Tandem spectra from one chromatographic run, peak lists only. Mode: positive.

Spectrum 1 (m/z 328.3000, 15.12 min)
74.994(0.157),
99.113(0.071),
117.144(0.423),
132.103(0.104),
145.147(0.092),
181.159(0.100),
184.098(0.048),
186.186(0.058),
187.222(0.057),
209.226(0.141),
233.140(0.086),
235.257(0.043),
252.968(0.176),
254.238(0.223),
265.166(0.119),
268.936(0.286),
282.311(0.083),
283.297(0.588),
286.259(0.044),
293.201(0.050),
301.224(0.083),
310.283(0.377),
311.241(1.000)

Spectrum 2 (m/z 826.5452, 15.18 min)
184.034(0.181),
227.225(0.504),
228.144(0.343),
252.011(0.056),
255.104(0.498),
256.229(0.377),
278.031(0.060),
319.252(0.073),
360.405(0.059),
363.306(0.093),
380.187(0.085),
393.292(0.063),
421.683(0.086),
429.024(0.068),
485.148(0.105),
547.359(0.061),
561.547(0.110),
570.531(0.079),
575.570(0.066),
620.477(0.091),
627.502(0.107),
629.512(0.074),
641.714(0.157),
646.622(0.102),
665.501(0.124),
704.557(0.123),
725.815(0.065),
739.588(0.290),
741.307(0.101),
766.547(0.127),
768.397(0.087),
790.736(0.141),
791.525(0.211),
799.715(0.059),
808.600(1.000),
809.454(0.134)

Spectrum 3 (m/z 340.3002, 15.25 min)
339.289(0.172),
339.343(0.015),
340.115(0.008),
340.206(0.055),
340.301(1.000),
340.335(0.016),
340.352(0.042),
340.381(0.008),
340.396(0.008)

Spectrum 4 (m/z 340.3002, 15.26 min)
109.147(0.289),
121.161(0.077),
125.095(0.088),
145.027(0.066),
149.163(0.133),
151.177(0.138),
152.163(0.142),
157.191(0.096),
159.079(0.073),
164.059(0.147),
166.138(0.164),
172.178(0.062),
183.120(0.062),
188.170(0.060),
199.164(0.075),
203.184(0.077),
211.138(0.199),
219.226(0.062),
248.296(0.455),
257.325(0.122),
263.297(0.072),
265.313(0.292),
266.227(0.319),
268.251(0.069),
269.142(0.132),
270.177(0.102),
280.323(0.185),
281.271(0.209),
284.201(0.065),
294.301(0.060),
298.199(0.229),
308.074(0.057),
309.171(0.089),
321.305(0.132),
322.290(1.000),
323.335(0.499)

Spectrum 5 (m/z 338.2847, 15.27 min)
97.102(0.006),
303.307(0.011),
321.315(0.019),
338.285(1.000)

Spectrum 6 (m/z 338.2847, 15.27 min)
111.118(0.048),
124.977(0.041),
128.103(0.042),
149.156(0.049),
177.117(0.060),
226.270(0.040),
256.259(0.121),
268.222(0.040),
303.344(0.355),
320.330(0.073),
321.340(1.000)

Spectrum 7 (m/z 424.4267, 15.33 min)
105.089(0.105),
131.077(0.079),
225.151(0.346),
301.194(1.000),
329.151(0.071),
406.376(0.041),
407.440(0.050)

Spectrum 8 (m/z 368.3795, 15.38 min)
284.296(0.202),
285.299(0.702),
286.302(0.144),
368.380(1.000)

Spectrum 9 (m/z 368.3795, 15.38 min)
284.344(1.000),
286.307(0.153),
368.375(0.108)

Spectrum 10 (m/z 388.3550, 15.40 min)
136.955(0.011),
158.004(0.011),
228.046(0.009),
246.823(0.010),
247.928(0.011),
348.851(0.012),
367.006(0.009),
367.378(0.023),
380.221(0.010),
388.351(1.000)

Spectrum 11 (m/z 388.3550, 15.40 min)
121.156(0.041),
210.011(0.065),
220.153(0.051),
248.202(0.072),
278.087(0.118),
292.320(0.041),
306.888(0.042),
329.340(0.089),
346.260(0.073),
356.382(0.041),
370.376(0.187),
371.215(1.000)

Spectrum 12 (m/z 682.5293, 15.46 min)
184.074(1.000),
185.077(0.278),
186.078(0.139)

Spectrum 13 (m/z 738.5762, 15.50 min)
183.956(1.000),
185.077(0.261),
185.910(0.081),
283.218(0.072),
364.751(0.078),
418.323(0.043),
424.315(0.185),
465.379(0.047),
480.201(0.043),
497.368(0.106),
551.498(0.070),
553.436(0.101),
554.474(0.046),
659.326(0.054),
679.273(0.226),
694.549(0.198),
704.470(0.106),
720.291(0.041)

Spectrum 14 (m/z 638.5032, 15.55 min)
184.074(1.000),
185.077(0.312),
186.078(0.147)

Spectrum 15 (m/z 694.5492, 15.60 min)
184.199(0.140),
195.953(0.121),
199.122(0.145),
227.097(1.000),
248.961(0.113),
285.126(0.182),
289.185(0.119),
295.163(0.130),
305.063(0.139),
313.235(0.124),
327.186(0.221),
367.252(0.330),
369.341(0.251),
380.234(0.386),
381.186(0.124),
395.352(0.247),
413.174(0.260),
434.331(0.140),
440.328(0.139),
455.376(0.119),
467.192(0.142),
471.217(0.253),
493.829(0.138),
527.249(0.141),
547.002(0.342),
566.536(0.193),
569.443(0.204),
571.600(0.116),
585.494(0.170),
595.645(0.120),
597.447(0.126),
636.508(0.173),
658.772(0.415),
661.402(0.217),
676.731(0.434),
677.366(0.524)

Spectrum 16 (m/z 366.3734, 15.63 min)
284.296(0.157),
366.374(1.000)

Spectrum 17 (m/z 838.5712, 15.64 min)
183.995(0.068),
236.006(0.060),
257.106(0.067),
258.056(1.000),
281.320(0.136),
324.301(0.285),
359.281(0.104),
478.471(0.045),
482.700(0.087),
540.262(0.172),
542.381(0.044),
581.377(0.636),
598.067(0.083),
624.477(0.099),
693.558(0.097),
702.569(0.077),
716.597(0.045),
736.487(0.077),
737.437(0.242),
751.438(0.048),
755.384(0.065),
780.652(0.103),
804.457(0.056),
820.737(0.084)

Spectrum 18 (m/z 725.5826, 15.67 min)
183.950(1.000),
185.024(0.231),
289.047(0.053),
301.248(0.048),
315.224(0.167),
386.275(0.045),
415.682(0.041),
419.063(0.069),
420.126(0.099),
422.130(0.043),
496.207(0.044),
577.296(0.044),
602.205(0.213),
626.204(0.060),
627.483(0.068),
638.049(0.052),
653.139(0.105),
666.457(0.136),
667.456(0.135),
707.423(0.468),
708.329(0.203),
708.933(0.172)

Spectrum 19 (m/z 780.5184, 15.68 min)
102.055(0.718),
129.054(0.061),
184.074(1.000),
185.077(0.064),
194.125(0.041),
227.201(0.344),
255.232(0.443),
489.449(0.067),
507.460(0.247),
525.471(0.060),
581.494(0.329),
599.504(0.069),
679.471(0.074),
780.518(0.113)

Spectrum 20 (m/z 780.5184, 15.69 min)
184.056(0.106),
227.204(0.106),
255.215(0.194),
489.478(0.113),
507.521(0.133),
563.495(0.044),
581.513(1.000),
599.493(0.073),
661.478(0.132),
668.407(0.065),
679.479(0.247),
762.536(0.106)

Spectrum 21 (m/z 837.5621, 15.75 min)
184.014(0.198),
185.151(0.128),
228.226(0.111),
283.145(0.157),
301.172(0.114),
324.209(0.122),
395.227(0.092),
430.340(0.095),
481.166(0.115),
507.164(0.062),
521.587(0.141),
549.446(0.123),
571.134(0.132),
581.450(0.367),
601.148(0.173),
623.580(0.932),
630.190(0.123),
638.441(0.211),
651.646(0.097),
652.600(1.000),
674.070(0.117),
702.839(0.106),
706.368(0.097),
707.522(0.073),
733.609(0.083),
739.377(0.111),
744.306(0.071),
761.518(0.251),
763.396(0.086),
778.113(0.089),
779.412(0.195),
800.371(0.169),
805.418(0.311),
810.869(0.203),
819.764(0.129),
837.555(0.249)

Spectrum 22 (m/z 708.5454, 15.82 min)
184.074(1.000),
185.077(0.273),
186.078(0.123)

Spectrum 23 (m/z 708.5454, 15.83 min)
183.988(1.000),
184.976(0.330),
185.992(0.137)

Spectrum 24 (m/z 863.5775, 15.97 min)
185.202(0.122),
227.153(0.163),
235.952(0.101),
283.015(0.168),
294.142(0.089),
328.052(0.176),
505.470(0.191),
507.191(1.000),
511.388(0.180),
525.640(0.140),
530.296(0.214),
563.584(0.097),
575.588(0.160),
577.609(0.105),
581.506(0.096),
582.365(0.072),
601.466(0.094),
608.246(0.107),
621.413(0.152),
628.527(0.084),
649.546(0.271),
673.589(0.087),
699.583(0.182),
715.718(0.220),
721.994(0.096),
748.568(0.093),
769.535(0.157),
786.598(0.120),
803.574(0.203),
805.735(0.182),
817.845(0.081),
819.566(0.167),
827.767(0.557),
831.837(0.116),
845.531(0.932),
863.574(0.225)

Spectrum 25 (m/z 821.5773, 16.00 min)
90.079(0.048),
105.849(0.049),
120.067(0.042),
120.966(0.189),
124.037(0.071),
173.186(0.041),
222.014(1.000),
223.019(0.101),
224.946(0.040),
227.201(0.108),
261.226(0.047),
302.074(0.042),
383.142(0.056),
404.304(0.053),
595.119(0.044),
600.501(0.113),
622.488(0.163),
775.310(0.045),
796.859(0.045)

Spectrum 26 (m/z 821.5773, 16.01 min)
221.935(0.323),
622.394(0.257),
719.791(0.072),
720.605(0.245),
761.440(0.049),
762.356(0.120),
763.424(1.000),
789.640(0.053),
804.077(0.048)

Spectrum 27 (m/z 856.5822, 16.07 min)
184.056(0.040),
257.985(0.405),
279.952(0.053),
283.271(0.089),
285.035(0.074),
599.478(1.000),
671.536(0.110),
737.539(0.045),
739.692(0.070),
755.545(0.145),
769.665(0.096),
798.419(0.135),
803.032(0.071),
820.278(0.070)

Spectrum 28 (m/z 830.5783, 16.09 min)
183.974(0.109),
265.928(0.076),
314.058(0.074),
317.333(0.169),
343.036(0.071),
346.246(0.167),
353.186(0.074),
393.429(0.087),
395.046(0.195),
417.116(0.071),
421.123(0.050),
443.283(0.095),
445.338(0.063),
474.167(0.062),
482.297(0.056),
506.389(0.186),
524.433(0.049),
541.292(0.090),
557.753(0.070),
570.631(1.000),
571.738(0.068),
588.510(0.141),
600.654(0.243),
607.450(0.065),
628.418(0.057),
643.375(0.053),
713.630(0.051),
731.595(0.061),
732.620(0.155),
734.248(0.049),
782.531(0.055),
794.861(0.127),
807.522(0.067),
811.359(0.113),
812.501(0.852),
813.373(0.087)

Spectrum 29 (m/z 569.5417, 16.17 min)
121.083(0.085),
123.116(0.088),
132.079(0.101),
135.127(0.190),
144.109(0.063),
149.170(0.183),
153.087(0.069),
158.138(0.214),
225.187(0.906),
254.307(0.221),
270.340(0.049),
271.249(0.524),
272.230(1.000),
309.362(0.093),
368.678(0.113),
401.245(0.065),
418.664(0.097),
452.407(0.115),
477.466(0.050),
495.415(0.481)

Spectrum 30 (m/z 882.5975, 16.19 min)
257.987(0.361),
283.315(0.050),
625.488(1.000),
626.695(0.126),
781.602(0.181),
864.727(0.121)

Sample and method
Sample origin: Homo sapiens
Instrument: LTQ Orbitrap Velos
Study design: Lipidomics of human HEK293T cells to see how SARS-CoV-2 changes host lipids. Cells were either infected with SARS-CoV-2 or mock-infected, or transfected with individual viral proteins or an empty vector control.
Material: cells
Treatment: mock infection
Strain: HEK293T-ACE2
Project: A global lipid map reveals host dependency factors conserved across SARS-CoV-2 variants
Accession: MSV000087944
